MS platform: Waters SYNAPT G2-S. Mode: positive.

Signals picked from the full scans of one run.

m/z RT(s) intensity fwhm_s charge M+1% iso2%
240.885 102 1.7e2 11 - - -
232.923 102 1.6e2 19 - - -
279.864 102 1.4e2 31 - - -
223.942 102 1.2e2 16 - - -
236.947 102 1.1e2 17 - - -
290.859 102 1.0e2 6 - - -
155.153 102 9.5e1 19 - - -
185.114 103 1.7e2 52 - - -
303.083 103 1.0e2 15 - - -
302.890 103 9.7e1 4 - - -
243.878 104 1.4e2 32 - - -
288.923 104 1.4e2 29 - - -
176.973 104 1.4e2 14 - - -
261.906 104 1.3e2 15 - - -
152.913 104 1.2e2 21 - - -
236.834 104 1.0e2 9 - - -
286.889 105 1.6e2 47 - - -
256.883 105 1.5e2 23 - - -
247.866 105 1.4e2 16 - - -
218.937 105 1.4e2 30 - - -
119.049 105 1.3e2 20 - - -
192.911 105 1.2e2 9 - - -
216.871 105 9.0e1 11 - - -
216.885 105 8.6e1 10 - - -
190.963 106 1.5e2 26 - - -
172.152 106 1.3e2 10 - - -
236.948 106 1.2e2 6 - - -
301.136 106 1.2e2 9 - - -
295.835 106 1.2e2 20 - - -
180.924 106 1.1e2 26 - - -
226.872 106 1.1e2 13 - - -
379.017 106 9.9e1 15 - - -
216.925 106 9.8e1 11 - - -
244.865 107 1.6e2 27 - - -
189.987 107 1.4e2 35 - - -
178.984 107 1.4e2 25 - - -
182.968 107 1.3e2 8 - - -
183.940 107 1.3e2 20 - - -
282.049 107 1.1e2 22 - - -
184.980 107 1.0e2 12 - - -
